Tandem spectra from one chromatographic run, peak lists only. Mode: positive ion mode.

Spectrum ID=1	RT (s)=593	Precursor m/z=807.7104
575.501 | 100%; 495.439 | 96%; 547.471 | 90%; 519.439 | 88%; 493.423 | 74%; 521.455 | 59%; 807.714 | 44%; 549.486 | 29%
603.528 | 25%; 59.063 | 5%; 792.700 | 5%; 577.511 | 4%

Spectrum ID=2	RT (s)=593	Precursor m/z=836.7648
836.757 | 100%; 830.719 | 74%; 533.455 | 23%; 88.113 | 22%; 577.518 | 18%; 535.473 | 14%; 559.470 | 9%; 549.484 | 9%
573.483 | 8%; 599.502 | 8%; 551.505 | 8%; 813.693 | 7%; 571.471 | 7%; 545.453 | 6%; 523.471 | 6%; 585.485 | 5%
547.468 | 4%; 605.550 | 4%; 531.436 | 3%; 561.484 | 3%; 819.697 | 3%

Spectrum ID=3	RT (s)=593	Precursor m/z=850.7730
836.748 | 100%; 836.679 | 48%; 850.778 | 42%; 577.520 | 31%; 830.715 | 30%; 551.500 | 16%; 549.484 | 15%; 102.128 | 15%
836.600 | 8%; 605.546 | 8%; 819.698 | 7%; 523.473 | 6%; 833.673 | 6%; 573.489 | 4%; 815.649 | 4%

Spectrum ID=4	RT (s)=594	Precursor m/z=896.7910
599.495 | 100%; 879.732 | 89%; 598.491 | 79%; 601.509 | 57%; 873.690 | 56%; 600.506 | 52%; 597.485 | 27%; 861.718 | 9%
596.474 | 5%; 893.879 | 5%

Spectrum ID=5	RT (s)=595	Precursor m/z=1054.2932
1054.290 | 100%; 355.070 | 26%; 429.089 | 18%; 503.107 | 17%; 1037.266 | 8%; 281.051 | 8%; 299.062 | 7%; 221.085 | 6%
577.126 | 6%; 415.037 | 4%; 295.103 | 4%; 239.095 | 3%; 341.019 | 3%; 369.122 | 3%; 359.029 | 3%; 1050.912 | 2%
938.789 | 2%; 923.701 | 2%; 225.043 | 1%

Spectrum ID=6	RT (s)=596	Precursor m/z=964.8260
964.826 | 100%; 597.486 | 47%; 599.501 | 39%; 88.113 | 16%; 877.724 | 10%; 595.469 | 8%; 894.748 | 7%; 601.516 | 4%
859.714 | 2%; 337.273 | 2%; 573.483 | 2%

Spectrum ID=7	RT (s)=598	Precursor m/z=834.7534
797.661 | 100%; 184.072 | 33%; 817.682 | 22%; 59.062 | 22%; 547.474 | 18%; 551.503 | 17%; 573.482 | 16%; 553.478 | 14%
599.498 | 13%; 548.477 | 10%; 605.507 | 9%; 561.449 | 8%; 600.504 | 8%; 548.463 | 8%; 817.619 | 6%; 535.462 | 6%
563.489 | 6%; 538.479 | 5%; 817.717 | 5%; 817.769 | 5%; 579.499 | 5%; 832.141 | 5%; 651.527 | 5%; 574.483 | 5%
551.559 | 5%; 549.481 | 5%; 536.467 | 5%; 606.514 | 5%

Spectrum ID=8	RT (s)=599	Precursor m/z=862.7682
551.502 | 100%; 845.719 | 15%; 834.731 | 8%; 577.516 | 6%; 589.480 | 5%; 575.499 | 4%

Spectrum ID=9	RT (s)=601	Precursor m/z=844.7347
547.467 | 100%; 599.498 | 89%; 827.704 | 69%; 844.729 | 69%; 573.483 | 57%; 549.483 | 49%; 545.453 | 42%; 571.468 | 36%
601.513 | 21%; 575.500 | 16%; 809.697 | 13%; 263.236 | 8%; 261.221 | 8%; 842.029 | 7%

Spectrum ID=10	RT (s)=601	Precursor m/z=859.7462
547.469 | 100%; 859.742 | 90%; 599.500 | 68%; 573.483 | 38%; 549.483 | 34%; 545.451 | 22%; 571.467 | 19%; 601.513 | 10%
575.499 | 8%; 827.704 | 8%; 59.063 | 6%; 263.236 | 4%

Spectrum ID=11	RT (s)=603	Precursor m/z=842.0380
806.718 | 100%; 509.453 | 71%; 561.486 | 53%; 547.469 | 52%; 507.439 | 26%; 533.456 | 24%; 521.455 | 23%; 535.469 | 20%
589.519 | 15%; 575.501 | 15%; 563.501 | 12%; 519.439 | 11%; 549.484 | 11%; 603.532 | 5%; 523.470 | 5%

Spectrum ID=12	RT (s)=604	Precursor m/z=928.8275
603.532 | 100%; 928.820 | 80%; 914.776 | 55%; 102.129 | 15%; 897.752 | 12%; 601.518 | 5%; 615.497 | 4%

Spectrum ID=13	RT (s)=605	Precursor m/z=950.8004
950.797 | 100%; 928.731 | 25%; 928.820 | 15%; 493.387 | 8%; 603.533 | 5%; 509.383 | 4%; 774.658 | 3%; 619.524 | 2%
491.369 | 2%; 577.512 | 1%; 601.515 | 1%; 88.113 | 1%; 465.391 | 1%

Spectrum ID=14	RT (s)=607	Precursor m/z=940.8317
940.825 | 100%; 88.114 | 21%; 575.500 | 20%; 920.765 | 7%; 623.497 | 7%; 647.498 | 7%; 599.499 | 5%; 601.514 | 5%
903.737 | 3%; 625.514 | 3%; 629.546 | 3%; 621.485 | 3%; 573.484 | 2%; 603.530 | 1%; 649.514 | 1%; 923.770 | 1%
339.287 | 1%; 337.274 | 1%

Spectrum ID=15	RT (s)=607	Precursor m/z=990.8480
940.822 | 100%; 990.843 | 64%; 88.113 | 12%; 629.544 | 4%

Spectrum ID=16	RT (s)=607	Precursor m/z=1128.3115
1128.306 | 100%; 429.087 | 24%; 355.069 | 21%; 503.106 | 10%; 1111.284 | 8%; 299.062 | 5%; 281.051 | 5%; 221.084 | 5%
295.103 | 4%; 577.124 | 3%; 239.095 | 3%; 369.121 | 3%; 359.028 | 3%; 415.036 | 3%; 341.018 | 2%; 1124.683 | 2%
651.142 | 2%; 225.042 | 1%; 1095.252 | 1%; 489.055 | 1%

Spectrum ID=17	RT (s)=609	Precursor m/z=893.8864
838.690 | 100%; 838.776 | 51%; 88.113 | 26%; 549.486 | 17%; 838.620 | 11%; 575.499 | 10%; 551.501 | 9%; 876.757 | 9%
521.454 | 9%; 579.521 | 8%; 89.116 | 8%; 578.513 | 8%; 846.677 | 8%; 577.507 | 7%; 876.711 | 7%; 605.540 | 6%
623.499 | 6%; 603.528 | 6%; 606.545 | 6%; 604.534 | 5%; 547.467 | 5%; 858.707 | 4%; 580.526 | 4%

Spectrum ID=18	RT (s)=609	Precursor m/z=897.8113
880.739 | 100%; 600.501 | 97%; 602.518 | 78%; 598.487 | 68%; 599.499 | 61%; 601.515 | 47%; 597.484 | 38%; 576.503 | 21%
624.502 | 14%; 862.729 | 13%; 575.500 | 12%; 626.518 | 9%; 894.888 | 7%; 604.533 | 7%; 261.221 | 6%; 574.487 | 6%
623.498 | 6%; 550.487 | 5%; 337.272 | 5%; 339.288 | 4%

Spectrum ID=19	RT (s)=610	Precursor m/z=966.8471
966.839 | 100%; 937.789 | 20%; 88.113 | 19%; 901.718 | 7%; 575.500 | 2%; 577.517 | 1%; 937.713 | 1%

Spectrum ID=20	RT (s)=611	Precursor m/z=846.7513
549.483 | 100%; 547.468 | 92%; 575.498 | 91%; 601.514 | 90%; 573.483 | 87%; 846.746 | 62%; 829.723 | 42%; 603.530 | 13%
263.237 | 11%; 811.713 | 8%; 844.040 | 8%; 551.015 | 5%

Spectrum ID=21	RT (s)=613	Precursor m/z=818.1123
782.718 | 100%; 509.455 | 75%; 523.471 | 54%; 537.486 | 54%; 782.568 | 27%; 495.443 | 16%; 565.518 | 14%; 184.074 | 7%
551.499 | 7%; 481.422 | 6%

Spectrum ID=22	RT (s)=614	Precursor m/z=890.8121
890.802 | 100%; 884.763 | 46%; 579.532 | 27%; 577.517 | 15%; 88.113 | 12%; 589.518 | 12%; 587.502 | 11%; 599.501 | 8%
873.750 | 8%; 867.744 | 7%; 575.503 | 7%; 866.825 | 5%; 597.486 | 5%; 603.532 | 5%; 585.485 | 5%; 563.504 | 4%
885.287 | 3%; 580.829 | 3%; 601.518 | 3%; 586.587 | 2%; 625.519 | 2%; 612.890 | 2%

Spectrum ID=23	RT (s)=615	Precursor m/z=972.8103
946.778 | 100%; 625.515 | 53%; 627.531 | 23%; 651.531 | 15%; 601.516 | 13%; 955.770 | 13%; 673.514 | 8%; 929.754 | 7%
623.501 | 7%; 649.518 | 6%; 599.497 | 6%; 653.547 | 5%; 699.531 | 5%; 647.502 | 4%; 313.265 | 4%

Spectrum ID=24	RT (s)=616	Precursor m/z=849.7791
808.734 | 100%; 549.483 | 69%; 576.499 | 61%; 575.494 | 57%; 535.470 | 53%; 563.501 | 47%; 509.454 | 46%; 551.494 | 45%
552.499 | 41%; 577.512 | 35%; 550.484 | 34%; 578.513 | 29%; 574.490 | 25%; 832.737 | 21%; 537.484 | 21%; 553.508 | 19%
523.471 | 18%; 604.529 | 18%; 603.525 | 14%; 548.472 | 13%; 554.510 | 11%; 521.454 | 11%; 591.536 | 8%; 814.727 | 7%
602.522 | 7%; 573.491 | 6%; 605.545 | 4%; 579.527 | 4%

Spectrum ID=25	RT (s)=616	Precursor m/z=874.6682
576.503 | 100%; 577.506 | 94%; 601.508 | 83%; 600.504 | 78%; 857.745 | 78%; 575.497 | 65%; 574.490 | 30%; 599.502 | 26%
603.523 | 21%; 578.520 | 19%; 579.523 | 18%; 602.521 | 18%; 839.736 | 9%; 573.486 | 9%; 871.967 | 6%; 263.236 | 5%
856.742 | 5%

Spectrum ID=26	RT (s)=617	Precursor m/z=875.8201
577.509 | 100%; 578.513 | 72%; 576.504 | 72%; 601.509 | 69%; 858.751 | 58%; 602.513 | 57%; 600.505 | 33%; 575.496 | 32%
579.524 | 14%; 574.490 | 12%; 603.524 | 11%; 604.526 | 9%; 580.527 | 9%; 599.501 | 6%; 840.738 | 5%

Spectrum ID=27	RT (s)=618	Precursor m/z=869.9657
783.580 | 100%; 782.567 | 100%; 603.527 | 59%; 597.489 | 58%; 572.561 | 57%; 88.114 | 56%; 782.604 | 50%; 573.482 | 43%
573.501 | 43%; 575.498 | 29%; 237.243 | 28%; 184.068 | 16%; 598.578 | 15%; 572.470 | 14%; 89.118 | 6%

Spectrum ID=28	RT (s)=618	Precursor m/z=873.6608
576.503 | 100%; 600.504 | 98%; 856.742 | 89%; 575.500 | 80%; 599.500 | 72%; 574.489 | 58%; 578.519 | 58%; 577.517 | 43%
573.486 | 41%; 602.519 | 34%; 601.518 | 17%; 838.733 | 16%; 870.972 | 9%; 261.221 | 9%; 263.237 | 7%; 313.274 | 6%
604.536 | 4%; 339.289 | 4%

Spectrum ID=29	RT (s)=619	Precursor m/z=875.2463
577.510 | 100%; 576.505 | 96%; 601.510 | 79%; 600.505 | 66%; 575.498 | 61%; 578.518 | 56%; 857.747 | 35%; 602.516 | 33%
579.524 | 31%; 574.489 | 30%; 858.750 | 22%; 599.501 | 19%; 603.523 | 11%; 573.486 | 11%; 580.527 | 8%; 604.528 | 5%
839.735 | 5%

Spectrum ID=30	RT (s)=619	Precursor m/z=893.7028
877.722 | 100%; 893.698 | 40%

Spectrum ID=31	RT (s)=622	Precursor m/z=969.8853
88.113 | 100%; 89.117 | 8%; 577.519 | 6%; 578.525 | 4%; 903.735 | 4%

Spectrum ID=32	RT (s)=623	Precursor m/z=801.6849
523.471 | 100%; 551.502 | 49%; 801.688 | 37%; 796.734 | 19%; 495.440 | 15%; 579.530 | 14%

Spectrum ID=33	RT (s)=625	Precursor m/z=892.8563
589.517 | 100%; 886.783 | 94%; 88.114 | 80%; 599.500 | 57%; 587.502 | 43%; 601.517 | 32%; 869.756 | 20%; 591.535 | 19%
577.514 | 14%; 613.516 | 10%; 868.845 | 9%; 575.500 | 8%; 605.545 | 5%; 579.531 | 5%; 603.537 | 4%; 563.494 | 4%

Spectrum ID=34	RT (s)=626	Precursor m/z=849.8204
576.504 | 100%; 575.500 | 77%; 550.488 | 68%; 552.503 | 61%; 549.485 | 54%; 551.501 | 49%; 578.519 | 46%; 577.516 | 32%
604.537 | 28%; 603.533 | 12%; 832.745 | 9%; 548.474 | 5%; 847.050 | 5%

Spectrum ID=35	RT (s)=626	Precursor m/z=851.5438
576.504 | 100%; 578.514 | 88%; 577.510 | 85%; 552.502 | 69%; 551.496 | 50%; 550.488 | 46%; 575.500 | 39%; 553.509 | 34%
554.512 | 22%; 549.483 | 21%; 579.524 | 17%; 604.534 | 14%; 580.526 | 12%; 605.539 | 8%; 606.542 | 7%; 834.751 | 5%

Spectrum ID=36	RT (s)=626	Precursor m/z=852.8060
578.511 | 100%; 577.508 | 88%; 553.507 | 51%; 552.499 | 50%; 576.504 | 46%; 579.517 | 46%; 551.492 | 41%; 554.510 | 36%
550.490 | 21%; 580.527 | 16%; 555.515 | 9%; 606.540 | 8%; 605.538 | 8%; 575.499 | 8%; 549.484 | 7%; 581.530 | 6%
850.776 | 5%

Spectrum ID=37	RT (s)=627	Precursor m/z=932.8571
929.753 | 100%; 932.857 | 82%; 102.129 | 24%; 929.833 | 12%

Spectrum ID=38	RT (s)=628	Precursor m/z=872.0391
537.484 | 100%; 810.751 | 85%; 551.501 | 52%; 523.470 | 19%; 565.513 | 18%; 810.591 | 12%; 509.453 | 8%

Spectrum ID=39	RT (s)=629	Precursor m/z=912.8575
601.515 | 100%; 603.531 | 73%; 894.862 | 39%; 609.867 | 26%; 608.860 | 22%; 610.872 | 21%; 599.500 | 15%; 611.878 | 15%
912.868 | 14%; 591.536 | 8%; 883.763 | 8%; 627.533 | 8%; 612.884 | 8%; 895.773 | 5%; 614.623 | 5%; 339.288 | 4%
264.269 | 4%; 575.501 | 4%

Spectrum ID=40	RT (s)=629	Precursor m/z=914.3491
610.873 | 100%; 609.866 | 86%; 611.879 | 72%; 612.884 | 39%; 608.858 | 15%; 613.892 | 15%; 912.793 | 10%; 894.859 | 9%
896.870 | 5%; 895.863 | 4%

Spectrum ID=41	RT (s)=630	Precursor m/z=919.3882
614.893 | 100%; 613.890 | 66%; 612.883 | 11%; 611.877 | 8%; 615.898 | 7%; 916.336 | 5%

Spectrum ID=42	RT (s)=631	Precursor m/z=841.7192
563.502 | 100%; 537.486 | 70%; 841.724 | 65%; 577.517 | 60%; 836.767 | 32%; 551.500 | 21%; 549.488 | 16%; 591.532 | 10%
565.517 | 9%

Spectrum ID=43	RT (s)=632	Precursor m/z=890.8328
591.525 | 100%; 590.521 | 84%; 881.743 | 82%; 603.525 | 54%; 602.520 | 43%; 592.535 | 42%; 593.539 | 42%; 605.540 | 27%
589.516 | 25%; 604.535 | 24%; 873.778 | 22%; 601.516 | 12%; 617.538 | 7%; 841.717 | 6%; 576.506 | 5%; 616.537 | 5%
577.509 | 5%

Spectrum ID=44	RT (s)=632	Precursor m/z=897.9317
890.803 | 100%; 591.525 | 60%; 590.519 | 49%; 603.524 | 35%; 593.537 | 26%; 602.521 | 26%; 592.537 | 25%; 605.541 | 17%
604.537 | 15%; 589.516 | 14%; 873.771 | 8%; 601.517 | 7%; 577.505 | 4%

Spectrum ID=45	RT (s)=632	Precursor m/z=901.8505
602.518 | 100%; 604.533 | 81%; 884.772 | 73%; 601.514 | 72%; 603.531 | 61%; 600.504 | 47%; 599.501 | 30%; 628.536 | 30%
578.520 | 23%; 606.549 | 15%; 577.517 | 14%; 627.533 | 14%; 866.763 | 12%; 605.550 | 9%; 898.912 | 8%; 576.505 | 6%
263.237 | 5%; 339.289 | 5%

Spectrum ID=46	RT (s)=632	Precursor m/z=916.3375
916.338 | 100%; 611.879 | 34%; 612.885 | 30%; 602.519 | 21%; 604.534 | 18%; 613.889 | 11%; 601.516 | 11%; 603.531 | 10%
600.504 | 7%; 628.536 | 4%; 599.498 | 3%; 610.872 | 3%; 578.520 | 3%; 884.777 | 3%; 606.549 | 2%; 577.516 | 2%
627.535 | 2%

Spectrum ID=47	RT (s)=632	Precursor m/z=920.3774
916.336 | 100%; 611.877 | 98%; 612.884 | 85%; 615.898 | 76%; 614.893 | 69%; 613.889 | 57%; 916.827 | 10%; 610.870 | 7%
616.900 | 4%

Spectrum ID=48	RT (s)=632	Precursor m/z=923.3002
920.352 | 100%; 923.303 | 66%; 615.895 | 61%; 614.892 | 60%; 613.890 | 21%; 916.340 | 15%; 611.879 | 9%; 612.878 | 8%
920.843 | 7%

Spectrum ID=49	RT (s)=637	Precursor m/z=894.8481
894.842 | 100%; 888.796 | 36%; 88.113 | 32%; 589.517 | 19%; 591.533 | 19%; 601.513 | 17%; 577.516 | 12%; 603.532 | 9%
551.502 | 8%; 578.519 | 4%; 615.529 | 4%; 871.771 | 3%; 552.513 | 3%; 870.865 | 2%; 846.659 | 2%; 587.528 | 2%
833.763 | 2%; 593.550 | 2%; 834.774 | 2%; 614.615 | 2%

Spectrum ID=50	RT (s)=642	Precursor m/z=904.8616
605.539 | 100%; 604.535 | 91%; 603.528 | 68%; 602.522 | 36%; 607.556 | 34%; 606.553 | 34%; 887.795 | 18%; 601.518 | 12%
631.558 | 7%; 630.553 | 5%; 901.922 | 4%

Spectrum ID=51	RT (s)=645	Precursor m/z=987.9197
972.893 | 100%; 987.911 | 83%; 102.128 | 14%; 972.792 | 8%; 907.763 | 6%; 944.840 | 5%

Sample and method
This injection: run type: pooled QC
Dataset: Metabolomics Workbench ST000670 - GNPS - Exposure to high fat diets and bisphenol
